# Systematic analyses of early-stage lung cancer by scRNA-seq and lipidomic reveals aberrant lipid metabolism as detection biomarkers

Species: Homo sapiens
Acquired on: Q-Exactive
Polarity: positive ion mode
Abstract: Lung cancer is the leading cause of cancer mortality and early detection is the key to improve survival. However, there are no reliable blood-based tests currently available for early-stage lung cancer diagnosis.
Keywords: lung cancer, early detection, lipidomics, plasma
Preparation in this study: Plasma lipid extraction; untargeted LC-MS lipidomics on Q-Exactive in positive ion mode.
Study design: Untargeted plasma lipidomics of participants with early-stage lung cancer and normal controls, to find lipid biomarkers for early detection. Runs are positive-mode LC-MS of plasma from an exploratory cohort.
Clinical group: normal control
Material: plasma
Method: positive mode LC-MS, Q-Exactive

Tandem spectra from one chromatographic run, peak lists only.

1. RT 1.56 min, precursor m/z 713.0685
594.9847:4 444.0587:3 393.0518:16 391.0529:6 348.3866:3 342.0446:6 340.0476:56 338.0504:70 336.0539:15 289.0418:5 287.0444:58 285.0475:87 283.0510:46 232.0433:6 181.0379:24 179.0409:100 177.0438:96 91.9301:18 90.0615:11 88.0643:25 73.0349:3 71.0378:23

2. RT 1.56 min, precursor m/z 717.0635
709.9506:6 537.5128:5 395.0494:6 393.0519:5 344.0445:5 342.0440:27 340.0482:58 338.0515:18 289.0410:36 287.0443:81 285.0475:34 181.0375:60 179.0407:100 177.0438:39 145.1255:5 133.0865:5 91.9322:12 90.0615:7 89.0605:7 88.0643:11 73.0349:7 71.0378:10

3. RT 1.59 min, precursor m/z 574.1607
403.6918:6 258.1104:87 184.0735:5 144.9698:5 125.0000:6 104.1076:100 91.9331:11 91.9281:5 86.0971:4 50.9949:3

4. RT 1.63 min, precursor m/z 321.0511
321.0504:35 279.0401:4 261.0294:2 229.0027:3 215.0678:4 201.0527:5 197.0576:3 196.0455:5 195.0421:100 183.0420:7 179.0469:3 165.0314:20 128.0708:2 127.0159:21 119.0708:4 113.0003:22 101.0603:3 97.0056:8 83.0499:48 82.9900:3 71.0499:8 55.0551:4

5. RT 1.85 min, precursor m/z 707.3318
643.2740:3 611.2499:6 556.2689:7 555.2586:6 525.2403:4 524.2426:11 493.2157:4 492.2135:20 404.1917:17 403.1872:100 389.1673:3 388.1627:18 373.1773:2 373.1390:20 194.0822:6 184.0738:4 152.0710:4 104.1075:5 91.9295:3 59.0613:10

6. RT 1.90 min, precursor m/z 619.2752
322.1349:11 321.1316:100 184.0736:2 59.0613:23

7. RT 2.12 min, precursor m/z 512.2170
496.1953:17 495.1918:96 440.1325:5 439.1288:31 383.0648:2 369.1832:8 313.1204:9 283.1101:2 245.0940:5 227.0473:3 196.0457:4 195.0421:100 189.0315:15 181.0264:14 179.0469:2 165.0314:15 127.0158:6 113.0003:11 83.0499:43 71.0500:2 57.0708:2 55.0219:4

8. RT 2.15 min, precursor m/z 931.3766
518.1776:15 517.1740:100 438.1971:4 437.1946:20

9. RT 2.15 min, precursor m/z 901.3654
488.1668:15 487.1632:100 438.1973:4 437.1946:13

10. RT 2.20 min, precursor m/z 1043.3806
550.2032:11 549.2005:79 518.1777:15 517.1741:100 249.0502:3 189.0314:2 127.0158:7 91.9282:2

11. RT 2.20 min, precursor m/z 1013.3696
550.2039:19 549.1999:100 519.1866:25 518.1773:34 517.1741:76 488.1664:7 487.1629:56 249.0500:3 227.0685:3 127.0163:5

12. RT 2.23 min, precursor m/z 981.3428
519.1860:5 518.1781:16 517.2352:2 517.1737:100 488.1673:7 487.1632:51

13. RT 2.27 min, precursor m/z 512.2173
496.1950:19 495.1920:100 440.1324:4 439.1290:32 383.0661:3 369.1832:9 313.1206:11 245.0938:4 227.0470:5 196.0451:4 195.0421:96 189.0317:13 181.0264:17 179.0470:3 165.0314:14 147.1170:2 127.0161:6 113.0003:10 83.0499:43 57.0708:4 55.0552:3 55.0217:5

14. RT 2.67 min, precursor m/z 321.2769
321.2765:70 283.8127:3 247.9796:2 221.8931:3 210.1548:10 209.1512:100 127.0734:4 102.1286:4 59.0613:3 57.0709:2

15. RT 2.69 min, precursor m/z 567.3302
430.3237:16 429.3197:100 184.0739:7 104.1076:3 102.1286:2 88.1129:4 86.0972:3 59.0613:18

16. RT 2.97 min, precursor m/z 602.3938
545.3447:4 544.3413:19 185.0776:3 184.0738:100 125.0003:8 104.1077:5 86.0972:15 60.0817:3 59.0613:3

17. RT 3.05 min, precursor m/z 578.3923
521.3453:3 520.3412:22 185.0774:3 184.0737:100 125.0002:7 104.1076:4 86.0972:13 60.0817:3 59.0613:3

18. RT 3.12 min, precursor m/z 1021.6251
521.3438:5 520.3411:30 185.0770:3 184.0737:100 125.0002:8 104.1077:2 86.0972:14

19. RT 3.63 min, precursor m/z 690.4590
260.1728:11 259.1696:100 203.1071:15 188.0836:2 57.0708:3

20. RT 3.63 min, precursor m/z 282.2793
264.2684:99 252.2694:100 171.9756:18 151.0286:26 109.1021:18 107.0861:21 103.0762:21 97.0773:21 95.0861:84 91.9323:78 89.0604:63 85.1016:16 83.0863:34 82.0657:19 81.0705:37 79.0549:28 71.0862:23 69.0706:66 67.0551:66 57.0707:16 56.0503:40 55.0551:34

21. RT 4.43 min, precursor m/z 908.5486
611.2861:4 555.2240:6 389.1598:2 260.1737:10 259.1698:100 219.1023:10 203.1071:25 188.0831:4 163.0392:6

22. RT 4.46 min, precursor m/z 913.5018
913.5084:100 507.8710:5 452.1572:5 201.8237:5 184.0737:8 91.9317:25 73.0292:5

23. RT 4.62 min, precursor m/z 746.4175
702.3630:20 701.3589:65 402.2133:12 401.2094:81 345.1464:2 301.1562:2 246.0970:5 245.0940:54 242.0663:2 241.0627:39 190.0353:4 189.0315:100 129.0700:3 113.0004:3 101.0603:6 91.9314:3 83.0499:32 77.9298:3 71.0499:7 57.0708:6

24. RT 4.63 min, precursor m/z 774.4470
774.4487:4 702.3662:4 701.3600:11 401.2098:13 245.0940:8 241.0628:6 189.0316:14 83.0499:5 75.1006:3 74.0973:100 73.0768:5

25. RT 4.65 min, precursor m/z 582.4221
525.3752:4 524.3726:22 185.0775:3 184.0737:100 125.0002:6 104.1077:3 86.0972:13 60.0817:3 59.0613:5

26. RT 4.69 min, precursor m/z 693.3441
675.2710:3 429.9599:3 391.1230:4 370.1160:4 241.9352:3 184.0738:17 91.9287:15 73.0293:5 59.0613:100

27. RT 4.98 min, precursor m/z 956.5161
956.5220:17 185.0773:6 184.0739:100 125.0003:13 104.1077:4 91.9298:8 86.0971:22

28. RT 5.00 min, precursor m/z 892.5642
892.5548:9 771.3412:2 745.3871:4 541.2727:2 441.2635:2 260.1735:11 259.1695:100 220.1052:8 219.1748:9 219.1020:88 217.1607:2 203.1073:20 184.0740:11 163.1117:2 163.0393:55 147.0440:2 104.1077:7 91.9340:9 91.9278:9 73.0292:3

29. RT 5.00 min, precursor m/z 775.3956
639.3196:4 469.2588:3 408.1980:3 375.1438:3 184.0743:33 91.9331:11 89.0601:4 86.0973:3 73.0293:3 59.0613:100

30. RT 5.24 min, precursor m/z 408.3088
406.2937:8 362.3040:7 266.1729:28 251.1819:11 250.1781:88 248.1624:7 236.1624:18 222.1806:6 221.1754:42 220.1676:6 206.1519:13 192.1365:8 178.1206:15 164.1050:11 150.0894:13 136.0736:8 122.0581:7 113.0093:3 108.0427:8 94.0271:40 89.0605:4 81.0193:100
